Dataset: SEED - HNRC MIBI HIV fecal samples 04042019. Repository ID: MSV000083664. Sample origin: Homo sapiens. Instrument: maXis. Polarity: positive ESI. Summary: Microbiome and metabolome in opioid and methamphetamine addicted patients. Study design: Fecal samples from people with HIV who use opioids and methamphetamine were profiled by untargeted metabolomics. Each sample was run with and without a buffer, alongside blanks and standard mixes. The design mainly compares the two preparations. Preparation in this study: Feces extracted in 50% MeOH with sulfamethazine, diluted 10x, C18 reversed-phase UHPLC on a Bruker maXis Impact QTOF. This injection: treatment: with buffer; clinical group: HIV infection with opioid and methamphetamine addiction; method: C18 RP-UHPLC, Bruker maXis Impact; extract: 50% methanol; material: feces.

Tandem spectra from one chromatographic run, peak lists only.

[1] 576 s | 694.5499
MZ = np.array([158.0835, 201.1661, 215.1814, 243.1788, 321.2474, 322.2509, 339.2730, 357.2835, 414.3065, 415.3096])
int = np.array([12.2, 11.7, 16.0, 8.2, 25.3, 7.9, 29.8, 11.7, 100.0, 27.8])

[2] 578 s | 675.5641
MZ = np.array([261.1897, 263.2400, 281.2523, 299.2612, 311.2777, 339.2752, 357.2840, 358.2876, 538.5286, 539.5333])
int = np.array([8.2, 7.0, 17.5, 13.1, 6.5, 9.8, 100.0, 21.4, 23.9, 6.2])

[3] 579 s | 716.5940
MZ = np.array([163.1498, 323.2779, 324.2829, 341.2899, 342.2925, 416.3208, 417.3242, 603.4434, 713.4531, 714.4578])
int = np.array([7.8, 37.0, 10.3, 49.1, 17.6, 100.0, 29.8, 7.5, 68.5, 40.1])

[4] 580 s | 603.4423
MZ = np.array([142.9417, 174.0656, 267.1360, 324.2081, 325.2114, 356.2005, 585.4908, 601.4278, 601.4875, 603.4423])
int = np.array([4.5, 5.8, 26.2, 100.0, 17.3, 5.3, 10.0, 27.5, 12.1, 86.7])

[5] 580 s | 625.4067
MZ = np.array([237.2249, 393.9779, 455.9940, 475.9990, 477.9961, 540.0140, 558.0247, 622.0375, 623.0404, 625.4042])
int = np.array([2.3, 2.8, 2.8, 2.7, 3.9, 11.5, 2.9, 100.0, 26.7, 12.6])

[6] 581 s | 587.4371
MZ = np.array([266.2869, 284.2994, 285.3021, 302.3098, 530.5348, 548.5484, 549.5509, 566.5563, 567.5583, 587.4364])
int = np.array([4.1, 9.8, 2.2, 2.7, 1.3, 13.7, 6.9, 4.7, 1.9, 100.0])

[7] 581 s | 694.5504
MZ = np.array([158.0827, 201.1647, 215.1826, 243.2110, 318.2124, 321.2521, 339.2724, 340.2762, 414.3060, 415.3086])
int = np.array([18.4, 18.1, 12.2, 9.4, 12.0, 17.7, 33.0, 12.7, 100.0, 40.9])

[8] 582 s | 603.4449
MZ = np.array([116.9917, 267.1377, 268.1390, 324.2079, 325.2108, 557.5143, 600.4793, 601.4297, 601.4885, 603.4456])
int = np.array([5.4, 29.7, 6.1, 99.5, 18.6, 14.3, 4.8, 34.3, 16.1, 100.0])

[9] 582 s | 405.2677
MZ = np.array([293.1452, 363.3398, 405.2667])
int = np.array([2.7, 3.3, 100.0])

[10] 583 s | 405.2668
MZ = np.array([293.1414, 363.3423, 403.2432, 405.2655])
int = np.array([5.8, 3.0, 2.9, 100.0])

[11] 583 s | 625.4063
MZ = np.array([393.9768, 455.9913, 476.0011, 477.9963, 540.0121, 541.0150, 558.0250, 622.0372, 623.0399, 625.4035])
int = np.array([3.2, 2.7, 2.6, 5.4, 12.4, 2.6, 4.2, 100.0, 25.7, 14.3])

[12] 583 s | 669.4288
MZ = np.array([337.2581, 355.2698, 356.2706, 357.2812, 414.3136, 429.3414, 473.3643, 666.5810, 667.5123, 669.4276])
int = np.array([2.0, 5.9, 3.4, 2.2, 2.4, 2.7, 1.9, 2.0, 2.8, 100.0])

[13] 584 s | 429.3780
MZ = np.array([149.0977, 163.1142, 165.0930, 166.0968, 175.1144, 177.0935, 191.1087, 205.1238, 219.1395, 233.1544])
int = np.array([10.1, 16.1, 100.0, 9.4, 7.3, 18.7, 15.3, 16.4, 9.3, 5.8])

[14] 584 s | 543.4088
MZ = np.array([95.0871, 238.2534, 254.2492, 256.2656, 257.2728, 270.2812, 506.5043, 524.5101, 525.5171, 543.4085])
int = np.array([1.8, 2.5, 1.8, 3.6, 1.6, 4.0, 3.3, 10.2, 3.8, 100.0])

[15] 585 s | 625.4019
MZ = np.array([393.9769, 475.9995, 477.9965, 540.0119, 541.0163, 558.0251, 622.0366, 623.0404, 625.4020])
int = np.array([3.4, 3.1, 5.2, 11.9, 3.2, 4.4, 100.0, 26.1, 11.5])

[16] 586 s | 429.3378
MZ = np.array([137.0979, 149.0986, 163.1139, 165.0928, 166.0958, 177.0925, 191.1087, 205.1243, 219.1418, 429.3360])
int = np.array([3.4, 6.7, 9.4, 44.2, 8.5, 6.1, 7.8, 10.5, 4.3, 100.0])

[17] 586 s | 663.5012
MZ = np.array([128.0319, 421.2733, 429.3386, 435.2911, 576.4708, 577.4708, 645.4943, 646.4987, 661.4749, 663.5010])
int = np.array([1.5, 12.3, 1.5, 2.2, 11.8, 5.5, 4.2, 2.4, 2.9, 100.0])

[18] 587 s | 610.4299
MZ = np.array([90.0560, 352.2879, 353.2932, 374.2700, 375.2757, 552.4719, 574.4523, 575.4540, 607.4723, 610.4225])
int = np.array([29.8, 31.2, 13.3, 100.0, 33.4, 14.6, 66.7, 17.7, 10.1, 9.2])

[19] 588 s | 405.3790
MZ = np.array([71.0857, 85.1025, 111.0450, 112.0468, 137.0672, 138.0667, 293.1369, 376.3557, 405.3807])
int = np.array([3.3, 7.4, 5.4, 3.6, 4.6, 3.1, 3.3, 2.7, 100.0])

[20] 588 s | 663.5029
MZ = np.array([128.0321, 334.2401, 421.2735, 422.2794, 429.3327, 558.4579, 576.4667, 577.4708, 645.4930, 663.5013])
int = np.array([1.8, 2.1, 12.2, 2.9, 1.6, 2.6, 11.8, 3.9, 4.0, 100.0])

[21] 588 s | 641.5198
MZ = np.array([106.0511, 145.0618, 237.2246, 238.2287, 266.2520, 294.2466, 295.2493, 312.2577, 381.2790, 399.2920])
int = np.array([31.2, 55.3, 100.0, 21.7, 51.6, 79.1, 23.0, 36.6, 41.1, 31.8])

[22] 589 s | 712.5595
MZ = np.array([161.1342, 215.1797, 321.2640, 339.2740, 340.2743, 414.3061, 415.3087, 454.2991, 455.3040, 710.5427])
int = np.array([10.2, 11.9, 15.9, 34.2, 11.5, 100.0, 32.4, 39.1, 11.9, 50.9])

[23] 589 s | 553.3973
MZ = np.array([262.2561, 263.2008, 313.1847, 314.1880, 315.1835, 553.3970])
int = np.array([4.6, 5.9, 100.0, 18.7, 5.7, 49.3])

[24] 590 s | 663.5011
MZ = np.array([128.0330, 334.2400, 403.2625, 421.2737, 422.2767, 576.4682, 577.4724, 645.4908, 646.4972, 663.5009])
int = np.array([3.0, 2.4, 1.6, 13.6, 3.4, 13.0, 5.1, 3.5, 1.4, 100.0])

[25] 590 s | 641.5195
MZ = np.array([106.0508, 145.0622, 237.2243, 238.2278, 266.2513, 294.2466, 295.2500, 312.2567, 381.2807, 399.2898])
int = np.array([21.4, 51.0, 100.0, 16.5, 44.6, 60.5, 13.0, 25.8, 27.4, 23.2])

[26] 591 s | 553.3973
MZ = np.array([262.2570, 263.2009, 312.1774, 313.1848, 314.1876, 315.1837, 553.3967])
int = np.array([2.8, 6.1, 2.2, 100.0, 18.0, 4.9, 46.2])

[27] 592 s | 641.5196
MZ = np.array([106.0507, 145.0624, 237.2247, 238.2296, 266.2510, 294.2469, 295.2500, 312.2568, 381.2788, 399.2906])
int = np.array([21.5, 43.9, 100.0, 13.5, 38.7, 43.3, 12.6, 21.9, 29.4, 19.4])

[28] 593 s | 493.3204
MZ = np.array([187.0381, 188.0408, 205.0453, 429.3400, 453.3419, 454.3459, 460.4702, 480.4814, 493.3187])
int = np.array([100.0, 7.6, 2.0, 3.1, 25.7, 10.0, 2.3, 2.0, 86.1])

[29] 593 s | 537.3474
MZ = np.array([95.0878, 142.9392, 238.2568, 262.2547, 282.2831, 283.2878, 284.3004, 499.2785, 518.5005, 537.3481])
int = np.array([3.0, 7.4, 4.2, 3.0, 13.3, 4.0, 3.2, 3.0, 6.6, 100.0])

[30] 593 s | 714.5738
MZ = np.array([158.0828, 177.1292, 215.1835, 229.1603, 321.2634, 339.2700, 340.2751, 414.3058, 415.3108, 416.3134])
int = np.array([7.4, 4.6, 9.5, 4.8, 17.2, 24.0, 9.7, 100.0, 26.3, 5.0])

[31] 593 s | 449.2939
MZ = np.array([187.0385, 188.0426, 449.2931])
int = np.array([100.0, 2.1, 36.0])

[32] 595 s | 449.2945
MZ = np.array([187.0387, 205.0509, 337.1724, 446.3355, 447.2888, 449.2943])
int = np.array([100.0, 2.2, 2.4, 2.2, 2.1, 78.4])

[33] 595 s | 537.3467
MZ = np.array([142.9393, 250.2542, 264.2690, 281.2987, 282.2836, 283.2877, 299.3072, 518.5010, 521.3077, 537.3478])
int = np.array([3.3, 2.4, 3.9, 4.1, 15.4, 2.5, 2.4, 4.2, 3.2, 100.0])

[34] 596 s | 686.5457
MZ = np.array([145.1024, 149.1335, 245.1570, 309.2608, 310.2665, 337.2563, 338.2614, 355.2677, 356.2719, 430.3014])
int = np.array([20.6, 17.8, 17.5, 100.0, 26.5, 63.3, 20.2, 76.4, 24.1, 50.5])

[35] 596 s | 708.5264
MZ = np.array([227.1471, 245.1565, 309.2607, 310.2669, 337.2562, 355.2688, 356.2690, 412.2899, 430.3012, 708.5275])
int = np.array([3.8, 4.1, 15.6, 3.9, 9.6, 19.3, 3.3, 5.4, 11.2, 100.0])

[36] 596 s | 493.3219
MZ = np.array([155.0111, 187.0380, 188.0399, 252.2695, 264.2745, 270.2810, 397.3719, 453.3410, 480.4857, 493.3195])
int = np.array([2.3, 34.6, 2.7, 3.5, 13.0, 3.8, 2.6, 13.4, 2.3, 100.0])

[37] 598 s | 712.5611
MZ = np.array([245.1580, 309.2616, 310.2652, 337.2581, 355.2689, 356.2698, 430.3021, 431.3026, 709.5291, 710.5410])
int = np.array([25.6, 100.0, 32.7, 64.9, 88.4, 26.1, 58.0, 29.3, 52.3, 78.9])

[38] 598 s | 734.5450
MZ = np.array([80.9493, 436.2890, 454.2984, 675.5128, 697.4906, 698.4907, 699.4969, 731.5175, 732.5250, 734.5421])
int = np.array([3.3, 3.7, 6.0, 4.9, 29.1, 11.0, 3.5, 3.9, 18.9, 100.0])

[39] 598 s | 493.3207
MZ = np.array([187.0382, 188.0438, 236.2419, 252.2673, 264.2726, 265.2755, 282.2841, 453.3390, 454.3422, 493.3210])
int = np.array([29.3, 3.0, 7.2, 5.4, 34.4, 5.0, 8.4, 8.1, 5.0, 100.0])

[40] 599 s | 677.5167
MZ = np.array([128.0327, 348.2573, 417.2784, 435.2890, 436.2935, 590.4819, 591.4861, 659.5089, 660.5082, 677.5168])
int = np.array([2.2, 2.3, 1.2, 12.2, 3.3, 11.2, 4.7, 2.7, 1.5, 100.0])

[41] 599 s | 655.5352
MZ = np.array([106.0509, 145.0624, 233.2290, 251.2410, 280.2670, 308.2625, 309.2653, 326.2725, 395.2960, 413.3057])
int = np.array([28.6, 54.8, 26.4, 38.0, 79.1, 100.0, 25.6, 33.6, 46.0, 31.3])

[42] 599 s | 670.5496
MZ = np.array([158.0831, 201.1656, 215.1814, 229.1965, 308.2638, 321.2608, 339.2722, 340.2760, 414.3057, 415.3100])
int = np.array([14.6, 16.4, 16.2, 7.0, 7.9, 12.2, 38.5, 11.1, 100.0, 32.5])

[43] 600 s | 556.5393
MZ = np.array([252.2726, 270.2831, 271.2874, 282.2831, 312.2943, 520.5150, 521.5193, 536.5108, 538.5239, 539.5290])
int = np.array([50.2, 100.0, 16.1, 19.8, 14.3, 38.8, 14.9, 25.5, 91.2, 42.6])

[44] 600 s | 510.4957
MZ = np.array([224.2410, 236.2405, 237.2441, 252.2723, 253.2755, 254.2499, 264.2720, 265.2752, 282.2820, 283.2868])
int = np.array([2.6, 23.3, 4.1, 11.2, 2.9, 2.9, 100.0, 19.4, 13.5, 2.9])

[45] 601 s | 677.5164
MZ = np.array([128.0326, 348.2558, 417.2791, 435.2892, 436.2927, 590.4850, 591.4879, 659.5048, 660.5092, 677.5163])
int = np.array([2.8, 2.2, 1.8, 12.6, 3.7, 11.4, 4.6, 4.0, 1.8, 100.0])

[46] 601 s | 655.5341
MZ = np.array([106.0507, 145.0625, 233.2289, 251.2401, 280.2674, 308.2621, 309.2651, 326.2729, 395.2958, 413.3056])
int = np.array([30.9, 67.3, 26.5, 50.9, 84.1, 100.0, 21.4, 28.8, 48.1, 35.2])

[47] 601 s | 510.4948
MZ = np.array([224.2367, 236.2403, 237.2437, 252.2716, 254.2516, 264.2722, 265.2757, 282.2818, 283.2846, 443.3536])
int = np.array([3.0, 23.3, 4.0, 13.7, 3.8, 100.0, 18.9, 12.5, 3.8, 3.4])

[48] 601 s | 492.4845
MZ = np.array([133.0244, 187.0390, 236.2406, 237.2429, 252.2719, 264.2721, 265.2726, 282.2823, 283.2866, 453.3450])
int = np.array([8.5, 31.3, 23.6, 6.8, 9.8, 100.0, 17.3, 11.1, 3.6, 10.3])

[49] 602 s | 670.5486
MZ = np.array([135.1183, 145.0628, 158.0815, 215.1811, 308.2635, 321.2607, 339.2731, 340.2735, 414.3059, 415.3076])
int = np.array([11.6, 10.5, 19.7, 25.4, 13.0, 23.4, 30.5, 13.4, 100.0, 39.9])

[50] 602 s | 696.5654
MZ = np.array([158.0822, 201.1655, 215.1815, 243.1778, 321.2626, 339.2713, 414.3054, 415.3098, 669.4885, 670.4921])
int = np.array([13.9, 20.2, 20.5, 13.8, 15.7, 46.1, 100.0, 35.8, 47.5, 13.8])

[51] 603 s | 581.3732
MZ = np.array([142.9409, 443.3561, 444.3546, 531.4725, 543.4777, 561.4907, 562.4943, 578.5209, 579.5190, 581.3735])
int = np.array([7.2, 4.4, 1.4, 4.6, 3.0, 7.6, 6.0, 11.8, 8.0, 100.0])

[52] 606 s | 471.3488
MZ = np.array([104.9931, 411.3252, 412.3278, 428.3980, 471.3475])
int = np.array([82.0, 10.8, 5.3, 3.7, 100.0])

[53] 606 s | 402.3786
MZ = np.array([107.0872, 109.1022, 135.1184, 147.1194, 149.1344, 159.1180, 161.1329, 293.1406, 369.3569, 402.3777])
int = np.array([19.0, 12.5, 15.8, 17.2, 12.1, 11.9, 19.3, 10.4, 15.1, 100.0])

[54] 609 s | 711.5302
MZ = np.array([142.9379, 429.3139, 471.3501, 590.4468, 591.4525, 616.4240, 708.6083, 709.1646, 709.4802, 711.5263])
int = np.array([1.2, 1.2, 0.9, 8.4, 6.1, 1.8, 1.1, 1.5, 1.5, 100.0])

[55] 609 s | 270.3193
MZ = np.array([88.0775, 100.0775, 186.2231, 187.2282, 254.2493, 270.3195])
int = np.array([6.2, 7.4, 40.4, 5.3, 13.1, 100.0])

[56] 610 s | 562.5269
MZ = np.array([252.2720, 262.2562, 264.2716, 265.2756, 266.2784, 282.2832, 544.5167, 559.4811, 559.5241, 560.5289])
int = np.array([10.4, 8.3, 100.0, 17.7, 2.9, 17.7, 2.7, 2.3, 5.5, 4.0])

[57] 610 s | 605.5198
MZ = np.array([321.2448, 322.2466, 323.2598, 324.2646, 325.2151, 546.4900, 587.4999, 602.5391, 603.5037, 605.5188])
int = np.array([31.3, 6.3, 24.6, 6.1, 1.2, 1.6, 1.8, 1.8, 54.2, 100.0])

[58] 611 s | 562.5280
MZ = np.array([252.2721, 262.2565, 263.2595, 264.2722, 265.2755, 280.2687, 282.2828, 310.3139, 544.5179, 559.5236])
int = np.array([11.9, 23.2, 5.0, 100.0, 19.7, 4.2, 16.8, 4.5, 3.9, 7.9])

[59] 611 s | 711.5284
MZ = np.array([142.9384, 165.0914, 269.2528, 414.3040, 429.3216, 546.4888, 590.4520, 708.5697, 709.1797, 711.5303])
int = np.array([2.9, 4.0, 3.4, 11.5, 2.9, 3.7, 3.0, 3.0, 4.0, 100.0])

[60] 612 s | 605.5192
MZ = np.array([321.2445, 322.2486, 323.2600, 324.2622, 325.2664, 546.4858, 587.5060, 603.4504, 603.5040, 605.5191])
int = np.array([15.2, 3.2, 35.6, 6.2, 1.1, 1.4, 2.3, 3.2, 20.1, 100.0])
